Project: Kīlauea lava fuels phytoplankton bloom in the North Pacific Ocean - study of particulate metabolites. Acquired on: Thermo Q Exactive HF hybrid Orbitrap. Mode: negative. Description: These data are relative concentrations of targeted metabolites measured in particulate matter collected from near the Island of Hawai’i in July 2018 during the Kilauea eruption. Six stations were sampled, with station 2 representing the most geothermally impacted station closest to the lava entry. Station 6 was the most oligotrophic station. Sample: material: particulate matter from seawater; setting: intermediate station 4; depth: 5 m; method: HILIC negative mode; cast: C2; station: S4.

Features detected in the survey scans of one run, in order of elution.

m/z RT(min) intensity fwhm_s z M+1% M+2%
288.9022 19.55 8.1e4 17 - - -
299.8580 19.56 9.8e4 8 - - -
214.0811 19.58 2.4e5 15 - - -
107.0352 19.60 3.5e5 6 - - -
61.0091 19.60 1.3e5 7 - - -
256.2366 19.60 1.2e5 51 - - -
61.9981 19.60 1.2e5 9 - - -
229.8874 19.60 1.1e5 9 - - -
258.8831 19.61 1.2e5 54 - - -
296.8831 19.61 9.4e4 39 - - -
98.9657 19.63 1.6e5 57 - - -
152.0346 19.63 9.5e4 46 - - -
233.1546 19.63 7.3e4 10 - - -
223.9306 19.63 7.2e4 5 - - -
320.8646 19.63 6.3e4 6 - - -
241.8952 19.64 2.0e5 13 - - -
61.0359 19.64 1.8e5 102 - - -
87.0076 19.66 9.5e4 20 - - -
129.0546 19.66 6.3e4 13 - - -
114.9351 19.68 3.0e5 7 - - -
180.9575 19.68 8.9e4 6 - - -
232.8961 19.68 8.2e4 17 - - -
132.0557 19.69 3.4e5 10 - - -
60.9474 19.69 1.9e5 76 - - -
121.0509 19.69 1.8e5 15 - - -
134.9809 19.69 6.2e4 14 - - -
133.9842 19.71 7.6e4 10 - - -
284.8773 19.71 5.8e4 7 - - -
60.9569 19.72 1.7e5 19 - - -
324.8551 19.72 1.3e5 22 - - -
92.0243 19.72 1.2e5 15 - - -
60.9740 19.72 1.1e5 10 - - -
195.9193 19.72 8.8e4 10 - - -
330.8588 19.74 1.1e5 66 - - -
109.9410 19.74 9.5e4 47 - - -
240.8709 19.75 9.4e4 18 - - -
300.8682 19.75 9.3e4 7 - - -
136.9391 19.75 7.1e4 14 - - -
61.0271 19.77 1.7e5 15 - - -
172.9762 19.77 8.6e4 18 - - -
171.1384 19.79 1.1e5 15 - - -
61.0091 19.79 9.4e4 9 - - -
107.9331 19.79 8.4e4 41 - - -
81.0446 19.79 7.0e4 12 - - -
207.9529 19.80 4.8e4 8 - - -
303.8766 19.82 1.2e5 23 - - -
103.0389 19.82 5.4e4 8 - - -
95.0239 19.83 7.2e4 11 - - -
318.8587 19.85 2.1e5 13 - - -
61.0035 19.85 1.4e5 10 - - -
238.8917 19.87 6.1e4 8 - - -
114.9351 19.88 3.5e5 10 - - -
296.8831 19.90 9.4e4 19 - - -
61.0093 19.90 9.3e4 22 - - -
283.6298 19.90 6.2e4 13 - - -
60.9743 19.91 1.0e5 19 - - -
63.9995 19.93 9.4e4 32 - - -
132.9834 19.96 2.2e5 72 - - -
228.0699 19.96 8.4e4 5 - - -
291.8692 19.98 2.0e5 30 - - -
211.9176 20.01 1.1e5 16 - - -
228.9053 20.02 1.1e5 25 - - -
208.9496 20.04 7.9e4 13 - - -
98.9547 20.04 5.0e4 9 - - -
324.8550 20.06 1.5e5 16 - - -
89.0232 20.06 9.0e4 22 - - -
87.0075 20.06 9.0e4 19 - - -
302.8654 20.07 8.9e4 5 - - -
224.9272 20.07 7.9e4 38 - - -
132.0557 20.09 2.5e5 8 - - -
91.0290 20.09 1.9e5 8 - - -
207.9529 20.09 6.5e4 11 - - -
226.8853 20.10 7.8e4 12 - - -
211.2821 20.10 5.4e4 6 - - -
250.9250 20.12 8.6e4 15 - - -
60.9568 20.14 2.0e5 26 - - -
210.9081 20.14 9.6e4 11 - - -
283.6298 20.14 5.1e4 17 - - -
283.8804 20.15 1.9e5 17 - - -
214.9334 20.15 1.4e5 46 - - -
253.9029 20.15 1.3e5 30 - - -
129.0547 20.15 8.8e4 15 - - -
195.9193 20.15 7.9e4 18 - - -
136.9391 20.15 6.8e4 16 - - -
92.0243 20.15 5.9e4 8 - - -
114.9352 20.17 3.7e5 11 - - -
61.0270 20.18 2.0e5 17 - - -
244.9036 20.18 1.1e5 13 - - -
180.9575 20.18 8.7e4 32 - - -
133.9843 20.18 7.1e4 6 - - -
321.8624 20.18 4.9e4 8 - - -
299.8575 20.20 1.1e5 31 - - -
60.9746 20.20 9.0e4 10 - - -
61.0051 20.22 9.6e4 10 - - -
237.9044 20.23 7.2e4 18 - - -
227.7776 20.25 1.5e5 65 - - -
60.9733 20.25 1.3e5 19 - - -
118.9411 20.25 6.5e4 6 - - -
130.0401 20.26 2.0e5 5 - - -
131.0354 20.26 1.6e5 3 - - -
145.0511 20.26 1.3e5 11 - - -
192.9339 20.26 1.1e5 37 - - -
122.0350 20.26 1.0e5 9 - - -
288.9019 20.28 9.7e4 10 - - -
187.9301 20.28 6.3e4 6 - - -
184.0068 20.28 5.8e4 14 - - -
227.7816 20.30 9.7e4 8 - - -
109.9410 20.30 9.0e4 33 - - -
245.8936 20.30 8.4e4 9 - - -
344.8512 20.30 8.4e4 18 - - -
60.9673 20.31 2.9e5 29 - - -
207.9530 20.31 7.5e4 14 - - -
284.8780 20.33 8.6e4 11 - - -
109.0397 20.34 3.3e5 9 - - -
85.0284 20.34 9.9e4 8 - - -
95.0240 20.34 6.7e4 9 - - -
61.0093 20.36 1.4e5 30 - - -
211.9174 20.37 9.7e4 10 - - -
320.8640 20.37 9.5e4 6 - - -
81.0446 20.37 7.8e4 7 - - -
114.9352 20.39 3.0e5 10 - - -
294.8775 20.39 9.7e4 15 - - -
132.8669 20.41 8.2e4 8 - - -
87.0076 20.41 8.0e4 11 - - -
252.8927 20.42 7.9e4 10 - - -
172.9573 20.42 7.4e4 8 - - -
250.9250 20.42 6.4e4 10 - - -
96.9763 20.42 5.8e4 12 - - -
229.8875 20.44 1.3e5 27 - - -
125.8991 20.45 3.0e5 33 - - -
361.8387 20.47 6.7e4 8 - - -
61.0100 20.49 1.2e5 11 - - -
291.8692 20.50 2.7e5 34 - - -
261.8916 20.50 1.6e5 11 - - -
171.0670 20.50 7.5e4 10 - - -
91.0290 20.52 3.4e5 7 - - -
61.0270 20.52 1.9e5 32 - - -
122.0349 20.52 1.6e5 4 - - -
136.0507 20.52 1.4e5 14 - - -
176.9562 20.52 1.3e5 39 - - -
158.0075 20.53 2.1e5 25 - - -
111.0189 20.53 7.6e4 10 - - -
240.8708 20.53 7.4e4 44 - - -
256.2367 20.55 8.7e4 11 - - -
199.1699 20.55 7.4e4 8 - - -
256.8908 20.57 3.3e5 107 - - -
184.9375 20.57 1.8e5 131 - - -
299.8578 20.57 9.3e4 20 - - -
284.3811 20.57 8.4e4 10 - - -
283.6297 20.57 7.0e4 38 - - -
314.8817 20.58 2.3e5 55 - - -
184.0068 20.58 7.9e4 11 - - -
361.8391 20.58 7.5e4 9 - - -
136.9391 20.58 6.7e4 8 - - -
190.9183 20.60 3.6e5 172 - - -
214.0807 20.60 2.7e5 37 - - -
165.0186 20.60 8.9e4 9 - - -
94.9631 20.61 1.1e5 174 - - -
186.9329 20.61 6.3e4 4 - - -
211.9172 20.64 1.0e5 11 - - -
237.9045 20.64 1.0e5 17 - - -
150.9586 20.66 1.2e5 34 - - -
89.0232 20.66 7.6e4 10 - - -
114.9352 20.68 3.1e5 13 - - -
60.9571 20.68 1.8e5 5 - - -
105.0447 20.68 1.3e5 13 - - -
61.0043 20.68 1.3e5 25 - - -
87.0076 20.69 1.1e5 8 - - -
341.8431 20.69 9.8e4 11 - - -
150.0665 20.71 1.6e5 8 - - -
95.0240 20.71 1.5e5 12 - - -
324.8550 20.71 1.4e5 62 - - -
344.8512 20.71 1.1e5 29 - - -
320.8643 20.71 6.0e4 5 - - -
114.9352 20.74 3.8e5 18 - - -
172.9763 20.74 9.8e4 39 - - -
86.0236 20.75 1.5e5 5 - - -
133.0511 20.75 1.3e5 13 - - -
82.0399 20.75 1.1e5 11 - - -
107.0433 20.75 8.8e4 10 - - -
212.8721 20.75 6.2e4 6 - - -
233.1545 20.75 5.9e4 8 - - -
60.9745 20.77 1.2e5 24 - - -
258.8831 20.79 1.6e5 6 - - -
288.9019 20.79 1.0e5 17 - - -
96.9764 20.79 6.4e4 7 - - -
65.0132 20.80 3.1e5 11 - - -
163.0619 20.80 1.9e5 22 - - -
250.9250 20.80 1.0e5 33 - - -
228.9053 20.80 9.4e4 15 - - -
330.8591 20.82 1.2e5 13 - - -
107.9331 20.82 1.2e5 61 - - -
180.9575 20.82 1.0e5 24 - - -
100.9846 20.82 7.4e4 41 - - -
208.9496 20.83 9.5e4 16 - - -
192.9339 20.83 8.7e4 40 - - -
195.9192 20.83 8.2e4 19 - - -
284.3812 20.83 6.4e4 12 - - -
184.0069 20.85 8.1e4 10 - - -
361.8388 20.87 9.4e4 21 - - -
174.9405 20.87 8.7e4 25 - - -
60.9664 20.88 2.3e5 41 - - -
249.8839 20.88 1.7e5 45 - - -
75.9934 20.88 1.5e5 97 - - -
311.8652 20.88 8.5e4 22 - - -
61.1145 20.90 3.8e5 7 - - -
60.9570 20.91 2.0e5 5 - - -
327.8640 20.91 9.5e4 7 - - -
272.9246 20.93 1.5e5 27 - - -
214.8327 20.93 9.4e4 19 - - -
164.9388 20.95 3.8e5 182 - - -
132.0558 20.95 3.8e5 11 - - -
61.0089 20.95 1.2e5 17 - - -
60.9738 20.95 1.1e5 10 - - -
258.8830 20.95 1.1e5 16 - - -
134.9810 20.95 7.4e4 8 - - -
206.9522 20.96 2.2e5 181 - - -
303.8765 20.98 1.5e5 15 - - -
165.0187 20.98 1.0e5 35 - - -
87.0076 20.98 7.5e4 11 - - -
145.0511 20.99 3.2e5 9 - - -
148.0508 20.99 2.5e5 17 - - -
121.0509 20.99 2.4e5 8 - - -
122.0350 20.99 2.1e5 19 - - -
66.0086 20.99 2.1e5 12 - - -
163.0618 20.99 2.0e5 14 - - -
118.0401 20.99 1.8e5 30 - - -
157.0511 20.99 1.6e5 24 - - -
130.0402 20.99 1.5e5 9 - - -
282.8698 20.99 1.4e5 44 - - -
320.8647 20.99 8.1e4 10 - - -
121.0397 20.99 7.5e4 9 - - -
269.8804 21.01 9.9e4 9 - - -
341.8415 21.01 9.3e4 7 - - -
60.8696 21.03 3.7e5 22 - - -
60.9474 21.03 1.8e5 40 - - -
61.0094 21.03 1.4e5 10 - - -
290.8665 21.03 1.3e5 12 - - -
95.9791 21.03 9.7e4 85 - - -
61.9980 21.04 1.1e5 12 - - -
129.0547 21.04 8.5e4 28 - - -
93.0083 21.04 7.3e4 9 - - -
223.9306 21.04 5.5e4 7 - - -
228.9053 21.06 7.7e4 11 - - -
272.8650 21.06 7.4e4 10 - - -
114.9352 21.07 3.2e5 13 - - -
68.0129 21.07 3.2e5 15 - - -
227.7760 21.07 1.4e5 25 - - -
81.0446 21.07 1.3e5 22 - - -
61.0269 21.09 2.2e5 11 - - -
85.0283 21.09 7.4e4 10 - - -
61.0359 21.11 1.8e5 30 - - -
118.9411 21.11 7.8e4 9 - - -
332.8432 21.11 7.6e4 9 - - -
240.8706 21.12 6.7e4 6 - - -
362.8519 21.12 6.3e4 11 - - -
261.8914 21.14 1.8e5 16 - - -
211.9175 21.16 1.1e5 12 - - -
315.8829 21.16 9.1e4 10 - - -
115.0754 21.17 3.3e5 194 - - -
188.9540 21.17 2.4e5 115 - - -
61.0094 21.17 9.8e4 12 - - -
172.9164 21.17 9.4e4 34 - - -
118.9652 21.19 2.5e5 173 - - -
60.9747 21.19 1.4e5 5 - - -
256.2366 21.19 1.1e5 47 - - -
86.0236 21.19 9.7e4 20 - - -
388.8343 21.19 6.4e4 9 - - -
125.8992 21.20 3.0e5 41 - - -
280.9059 21.20 2.3e5 19 - - -
60.9569 21.23 2.2e5 25 - - -
294.8773 21.23 1.9e5 20 - - -
296.8831 21.23 1.4e5 28 - - -
107.0240 21.23 6.9e4 10 - - -
61.0273 21.25 1.7e5 12 - - -
118.0401 21.27 1.5e5 6 - - -
344.8523 21.28 2.0e5 21 - - -
322.8625 21.28 1.1e5 40 - - -
240.8708 21.28 6.2e4 17 - - -
238.8889 21.30 1.2e5 12 - - -
355.8473 21.30 1.1e5 20 - - -
417.8292 21.30 9.7e4 6 - - -
286.8888 21.30 8.1e4 5 - - -
260.8799 21.30 7.3e4 5 - - -
134.8939 21.30 6.5e4 11 - - -
244.9043 21.32 1.8e5 20 - - -
252.8923 21.32 1.6e5 17 - - -
130.0402 21.32 1.2e5 11 - - -
284.2679 21.33 7.2e4 9 - - -
148.1124 21.33 5.3e4 13 - - -
214.0807 21.35 2.3e5 22 - - -
327.8632 21.36 1.6e5 18 - - -
232.8961 21.36 1.4e5 43 - - -
362.8546 21.36 1.3e5 20 - - -
228.0701 21.36 9.7e4 23 - - -
212.8346 21.36 6.8e4 10 - - -
213.0738 21.38 2.6e5 18 - - -
82.0286 21.38 1.7e5 10 - - -
227.7777 21.38 1.4e5 10 - - -
169.0976 21.38 8.5e4 24 - - -
108.0193 21.38 7.9e4 18 - - -
61.0093 21.39 1.2e5 13 - - -
388.8339 21.39 1.2e5 15 - - -
196.9354 21.39 1.1e5 26 - - -
278.8816 21.39 9.5e4 20 - - -
366.8436 21.39 7.7e4 9 - - -
61.1144 21.41 3.2e5 4 - - -
264.9000 21.41 1.6e5 19 - - -
285.8781 21.41 1.5e5 24 - - -
347.8596 21.41 1.3e5 19 - - -
428.8251 21.41 1.0e5 17 - - -
256.9112 21.41 9.6e4 16 - - -
211.9175 21.41 8.9e4 12 - - -
129.0547 21.41 7.8e4 17 - - -
450.8161 21.43 1.3e5 8 - - -
61.0098 21.43 1.3e5 6 - - -
391.8424 21.43 8.8e4 6 - - -
114.9351 21.44 2.9e5 4 - - -
180.9576 21.44 2.0e5 15 - - -
246.9301 21.44 1.7e5 14 - - -
305.8745 21.44 1.4e5 11 - - -
255.9008 21.44 1.2e5 12 - - -
335.8514 21.44 1.1e5 29 - - -
346.8474 21.44 9.8e4 17 - - -
444.8000 21.44 9.4e4 15 - - -
172.9574 21.44 8.2e4 13 - - -
330.8717 21.46 1.2e5 10 - - -
95.9791 21.46 7.2e4 10 - - -
412.8498 21.47 9.8e4 11 - - -
100.9846 21.49 3.0e5 11 - - -
262.9079 21.49 3.0e5 11 - - -
328.8796 21.49 2.6e5 10 - - -
60.9572 21.49 1.6e5 8 - - -
410.8252 21.49 1.5e5 10 - - -
341.8683 21.49 1.4e5 9 - - -
308.8827 21.49 1.4e5 10 - - -
349.8562 21.49 1.0e5 6 - - -
204.9131 21.49 8.0e4 14 - - -
283.6297 21.49 7.6e4 18 - - -
112.9846 21.51 2.1e5 15 - - -
247.9125 21.51 1.5e5 14 - - -
338.8597 21.51 1.4e5 14 - - -
235.9046 21.51 1.1e5 15 - - -
434.8435 21.51 1.0e5 7 - - -
132.8670 21.51 9.0e4 18 - - -
361.8650 21.51 8.2e4 8 - - -
80.0115 21.52 2.0e5 6 - - -
102.0550 21.54 1.5e5 6 - - -
